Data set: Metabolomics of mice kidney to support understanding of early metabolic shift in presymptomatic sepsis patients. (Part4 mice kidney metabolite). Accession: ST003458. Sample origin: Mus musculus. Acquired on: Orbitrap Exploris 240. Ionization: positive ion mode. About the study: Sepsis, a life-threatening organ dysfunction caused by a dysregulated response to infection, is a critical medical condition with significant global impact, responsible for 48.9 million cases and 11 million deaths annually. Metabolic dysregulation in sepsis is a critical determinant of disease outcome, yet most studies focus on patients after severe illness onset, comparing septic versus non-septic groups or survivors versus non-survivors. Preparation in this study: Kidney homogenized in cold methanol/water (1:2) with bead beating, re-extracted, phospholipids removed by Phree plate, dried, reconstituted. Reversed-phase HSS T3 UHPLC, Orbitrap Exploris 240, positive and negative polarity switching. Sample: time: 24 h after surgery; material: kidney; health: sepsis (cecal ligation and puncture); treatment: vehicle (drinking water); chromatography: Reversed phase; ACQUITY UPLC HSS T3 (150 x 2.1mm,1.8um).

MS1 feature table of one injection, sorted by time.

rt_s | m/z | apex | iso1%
289 | 229.155 | 4.1e5 | -
289 | 114.055 | 4.0e5 | -
290 | 337.713 | 1.8e6 | 31
290 | 279.137 | 6.3e5 | 13
290 | 409.220 | 6.1e5 | 33
290 | 479.254 | 3.9e5 | 38
290 | 397.124 | 3.3e5 | -
291 | 118.086 | 8.7e5 | 6
291 | 445.277 | 7.9e5 | -
291 | 156.138 | 3.4e5 | -
291 | 384.188 | 3.3e5 | 14
291 | 215.103 | 1.8e6 | 12
291 | 416.262 | 1.3e6 | 17
291 | 311.124 | 1.0e6 | -
291 | 388.219 | 6.9e5 | -
291 | 174.124 | 6.5e5 | -
291 | 228.087 | 5.5e5 | 11
291 | 318.177 | 5.3e5 | -
291 | 506.239 | 5.3e5 | -
291 | 185.092 | 4.1e5 | -
291 | 417.246 | 3.4e5 | -
292 | 258.174 | 7.3e5 | 23
292 | 409.245 | 5.8e5 | 24
292 | 323.206 | 3.7e5 | 31
293 | 345.213 | 1.4e6 | -
293 | 252.159 | 8.7e5 | 14
293 | 260.160 | 7.4e5 | 13
293 | 288.156 | 6.0e5 | -
293 | 232.124 | 4.7e5 | -
293 | 171.113 | 4.4e5 | -
293 | 463.242 | 3.9e5 | -
293 | 317.218 | 1.0e6 | 15
293 | 333.682 | 6.2e5 | 34
293 | 375.235 | 4.8e5 | -
293 | 357.717 | 4.6e5 | 32
293 | 415.194 | 3.3e5 | 14
294 | 389.224 | 1.2e6 | 56
294 | 317.182 | 7.7e5 | 15
294 | 304.187 | 4.2e5 | -
294 | 292.169 | 3.6e5 | -
294 | 331.198 | 3.4e5 | -
295 | 337.191 | 6.3e5 | 32
295 | 435.202 | 4.9e5 | 17
295 | 293.675 | 4.9e5 | -
295 | 485.246 | 4.8e5 | 49
295 | 345.225 | 3.8e5 | -
295 | 501.291 | 3.7e5 | 45
295 | 290.171 | 3.3e5 | -
295 | 376.172 | 3.3e5 | -
295 | 222.656 | 1.8e6 | 22
295 | 317.698 | 1.6e6 | 25
295 | 164.057 | 8.9e5 | -
295 | 212.135 | 6.4e5 | -
295 | 270.648 | 6.1e5 | 22
295 | 165.041 | 4.3e5 | -
295 | 388.238 | 3.7e5 | -
296 | 153.066 | 1.7e6 | -
296 | 260.197 | 1.7e6 | -
296 | 113.034 | 1.4e6 | -
296 | 154.050 | 5.6e5 | -
296 | 439.724 | 4.0e5 | 54
296 | 81.033 | 3.9e5 | -
296 | 121.051 | 3.7e5 | -
296 | 277.122 | 3.6e5 | 31
297 | 356.745 | 2.3e6 | 39
297 | 430.241 | 1.6e6 | -
297 | 359.265 | 1.2e6 | 20
297 | 270.156 | 1.1e6 | 24
297 | 262.165 | 7.5e5 | -
297 | 311.665 | 5.3e5 | -
297 | 398.203 | 1.5e6 | 18
297 | 262.140 | 5.0e5 | -
297 | 389.203 | 4.4e5 | 38
297 | 221.092 | 3.7e5 | -
297 | 203.081 | 3.4e5 | -
298 | 264.144 | 1.6e6 | 11
298 | 381.213 | 1.1e6 | 18
298 | 301.151 | 1.0e6 | -
298 | 258.174 | 8.8e5 | 23
298 | 246.134 | 8.2e5 | 11
298 | 320.171 | 7.5e5 | 18
298 | 112.050 | 5.1e5 | -
298 | 286.128 | 4.0e5 | -
298 | 323.133 | 3.7e5 | -
299 | 118.086 | 8.6e5 | -
299 | 445.241 | 7.7e5 | 79
299 | 231.134 | 6.2e5 | -
299 | 384.704 | 5.4e5 | 43
299 | 396.746 | 5.3e5 | 46
299 | 432.257 | 4.6e5 | -
299 | 331.198 | 3.7e5 | -
299 | 504.218 | 3.5e5 | -
299 | 239.103 | 1.9e6 | 11
299 | 385.129 | 8.6e5 | -
299 | 667.358 | 4.8e5 | 72
300 | 225.121 | 1.4e6 | -
300 | 244.129 | 1.1e6 | -
300 | 222.112 | 9.2e5 | -
300 | 417.246 | 8.5e5 | -
300 | 389.251 | 6.6e5 | -
300 | 405.228 | 4.8e5 | -
300 | 293.693 | 4.6e5 | -
300 | 291.119 | 3.9e5 | -
300 | 232.154 | 3.7e5 | -
301 | 375.235 | 6.1e5 | -
301 | 380.227 | 5.7e5 | -
301 | 425.215 | 5.2e5 | -
301 | 318.155 | 5.1e5 | 14
301 | 402.247 | 4.9e5 | -
301 | 263.124 | 4.2e5 | -
301 | 490.287 | 3.8e5 | -
302 | 340.198 | 1.6e6 | 15
302 | 466.241 | 9.6e5 | 22
302 | 328.696 | 9.5e5 | 26
302 | 406.746 | 7.4e5 | -
302 | 437.251 | 6.2e5 | -
302 | 271.500 | 5.7e5 | -
302 | 322.215 | 4.6e5 | -
302 | 246.145 | 4.2e5 | -
302 | 390.177 | 3.7e5 | -
302 | 632.842 | 1.4e6 | 61
302 | 359.264 | 1.2e6 | -
302 | 436.272 | 1.1e6 | 53
302 | 326.182 | 8.3e5 | 16
302 | 257.113 | 5.9e5 | -
302 | 155.081 | 5.8e5 | -
302 | 422.564 | 4.1e5 | -
302 | 283.126 | 3.6e5 | -
302 | 317.218 | 3.4e5 | -
303 | 459.293 | 1.9e6 | -
303 | 471.220 | 1.4e6 | 23
303 | 515.192 | 1.2e6 | -
303 | 276.144 | 1.2e6 | -
303 | 317.182 | 8.7e5 | 12
303 | 187.108 | 5.8e5 | -
303 | 347.229 | 3.6e5 | -
303 | 530.304 | 3.5e5 | -
304 | 460.288 | 1.3e6 | 20
304 | 307.044 | 9.7e5 | 13
304 | 409.220 | 9.7e5 | -
304 | 575.125 | 7.0e5 | -
304 | 153.066 | 6.7e5 | -
304 | 138.043 | 6.2e5 | -
304 | 398.203 | 5.9e5 | -
304 | 389.239 | 4.7e5 | -
304 | 422.238 | 3.9e5 | 40
304 | 388.256 | 1.5e6 | 21
304 | 442.770 | 1.3e6 | 45
304 | 375.235 | 9.7e5 | 13
304 | 336.724 | 9.0e5 | 37
304 | 372.170 | 3.8e5 | -
304 | 516.801 | 3.7e5 | 102
304 | 432.257 | 3.5e5 | -
304 | 524.628 | 3.4e5 | -
305 | 345.225 | 2.4e6 | 15
305 | 502.786 | 1.7e6 | 54
305 | 217.118 | 1.6e6 | -
305 | 201.123 | 1.1e6 | -
305 | 316.187 | 7.7e5 | -
305 | 515.794 | 7.4e5 | 47
305 | 501.267 | 6.0e5 | -
305 | 430.223 | 4.8e5 | -
305 | 292.074 | 3.6e5 | -
305 | 361.245 | 3.5e5 | 21
305 | 542.257 | 3.4e5 | -
305 | 274.176 | 1.8e6 | 14
305 | 479.256 | 1.2e6 | 46
305 | 223.118 | 8.7e5 | 11
305 | 388.154 | 6.4e5 | -
305 | 327.670 | 6.3e5 | 29
305 | 199.144 | 5.7e5 | -
305 | 245.100 | 4.1e5 | -
305 | 427.230 | 3.9e5 | -
305 | 296.158 | 3.5e5 | -
305 | 423.224 | 3.4e5 | -
306 | 359.265 | 2.0e6 | 18
306 | 374.240 | 1.2e6 | -
306 | 269.113 | 8.2e5 | -
306 | 303.166 | 6.5e5 | -
306 | 482.612 | 4.6e5 | 84
306 | 286.679 | 3.3e5 | -
307 | 284.099 | 1.8e6 | -
307 | 152.057 | 1.5e6 | -
307 | 374.204 | 8.7e5 | 16
307 | 306.081 | 5.3e5 | -
307 | 488.236 | 4.3e5 | -
307 | 326.182 | 3.4e5 | -
307 | 411.236 | 3.3e5 | -
308 | 331.198 | 1.9e6 | -
308 | 290.171 | 1.8e6 | -
308 | 428.287 | 1.0e6 | 25
308 | 331.234 | 9.1e5 | -
308 | 332.182 | 7.9e5 | -
308 | 302.135 | 7.5e5 | -
308 | 490.599 | 7.5e5 | 84
308 | 284.124 | 7.2e5 | -
308 | 342.127 | 7.2e5 | -
308 | 442.277 | 4.5e5 | -
308 | 320.145 | 3.8e5 | -
308 | 312.153 | 3.7e5 | -
